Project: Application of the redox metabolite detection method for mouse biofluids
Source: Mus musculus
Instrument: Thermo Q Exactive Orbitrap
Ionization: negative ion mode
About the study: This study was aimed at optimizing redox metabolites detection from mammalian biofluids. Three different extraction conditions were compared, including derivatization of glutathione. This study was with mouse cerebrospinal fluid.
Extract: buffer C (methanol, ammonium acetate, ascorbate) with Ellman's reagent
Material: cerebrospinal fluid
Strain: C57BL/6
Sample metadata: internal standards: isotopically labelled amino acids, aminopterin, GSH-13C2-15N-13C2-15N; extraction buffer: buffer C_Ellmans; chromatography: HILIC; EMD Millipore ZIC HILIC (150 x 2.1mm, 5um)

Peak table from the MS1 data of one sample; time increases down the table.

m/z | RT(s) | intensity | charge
336.021 | 115 | 1.2e5 | -
185.969 | 115 | 1.2e5 | -
276.011 | 115 | 1.1e5 | -
165.002 | 115 | 9.5e4 | -
337.013 | 115 | 9.3e4 | -
94.753 | 115 | 9.1e4 | -
277.181 | 115 | 9.0e4 | -
864.961 | 115 | 8.3e4 | -
92.555 | 115 | 8.3e4 | -
249.078 | 115 | 8.3e4 | -
249.153 | 115 | 7.9e4 | -
120.999 | 115 | 7.7e4 | -
294.180 | 115 | 7.0e4 | -
251.096 | 115 | 6.7e4 | -
388.061 | 115 | 5.6e4 | -
334.982 | 115 | 5.6e4 | -
135.986 | 115 | 5.5e4 | -
349.963 | 115 | 5.4e4 | -
291.003 | 116 | 1.1e6 | 1
317.990 | 116 | 3.2e5 | -
290.991 | 116 | 1.7e5 | -
251.013 | 116 | 1.2e5 | -
322.998 | 116 | 1.0e5 | -
152.989 | 116 | 9.9e5 | -
818.973 | 116 | 9.0e5 | 1
169.992 | 116 | 8.6e5 | 1
854.972 | 116 | 1.6e5 | 1
223.028 | 116 | 1.6e5 | -
96.977 | 116 | 1.2e5 | -
122.991 | 116 | 1.1e5 | -
801.016 | 116 | 1.0e5 | -
167.005 | 116 | 1.0e5 | -
349.030 | 116 | 9.9e4 | -
92.557 | 116 | 9.7e4 | -
306.998 | 116 | 8.7e4 | -
334.971 | 116 | 7.9e4 | -
309.984 | 116 | 7.8e4 | -
382.998 | 116 | 7.8e4 | -
442.949 | 116 | 7.4e4 | -
406.018 | 116 | 7.4e4 | -
165.997 | 116 | 7.1e4 | -
481.038 | 116 | 6.8e4 | -
239.129 | 116 | 6.6e4 | -
288.016 | 116 | 5.7e4 | -
308.990 | 116 | 5.4e4 | -
395.166 | 117 | 9.0e4 | -
503.974 | 117 | 8.7e4 | -
275.008 | 118 | 8.8e5 | -
91.022 | 118 | 8.3e5 | -
349.977 | 118 | 5.6e5 | -
274.001 | 118 | 4.5e5 | -
334.994 | 118 | 3.7e5 | -
275.979 | 118 | 3.2e5 | -
241.072 | 118 | 2.1e5 | -
352.981 | 118 | 1.9e5 | 1
229.001 | 118 | 1.7e5 | -
236.096 | 118 | 1.7e5 | -
123.999 | 118 | 1.4e5 | -
377.009 | 118 | 1.1e5 | -
292.999 | 118 | 1.1e5 | -
251.483 | 118 | 1.0e5 | -
422.958 | 118 | 1.0e5 | -
277.004 | 118 | 9.1e4 | -
471.977 | 118 | 8.8e4 | -
229.993 | 118 | 8.7e4 | -
244.997 | 118 | 7.7e4 | -
441.956 | 118 | 7.4e4 | -
226.006 | 118 | 7.2e4 | -
252.481 | 118 | 6.3e4 | -
273.478 | 118 | 5.6e4 | -
257.240 | 118 | 5.6e4 | -
456.973 | 119 | 7.1e5 | 1
394.965 | 119 | 3.8e5 | 1
239.060 | 119 | 2.2e5 | -
332.975 | 119 | 1.8e5 | -
115.076 | 119 | 3.5e5 | -
393.022 | 119 | 2.6e5 | -
236.484 | 119 | 1.6e5 | -
193.008 | 119 | 1.4e5 | -
269.212 | 119 | 5.6e4 | -
350.985 | 121 | 2.4e5 | -
95.980 | 121 | 1.7e5 | -
639.901 | 121 | 1.3e5 | 1
551.954 | 121 | 9.7e4 | 1
110.991 | 121 | 6.9e4 | -
258.006 | 122 | 8.5e4 | -
185.155 | 122 | 1.3e5 | -
163.062 | 122 | 8.6e4 | -
332.984 | 125 | 5.8e4 | -
575.996 | 125 | 5.7e4 | -
135.971 | 127 | 1.1e6 | -
394.966 | 127 | 3.2e5 | -
354.962 | 127 | 1.0e5 | -
198.954 | 127 | 7.1e4 | -
140.978 | 127 | 7.0e4 | -
257.981 | 127 | 5.7e4 | -
123.902 | 127 | 5.6e4 | -
166.040 | 128 | 1.2e5 | -
149.010 | 128 | 1.1e5 | -
188.939 | 128 | 9.3e4 | -
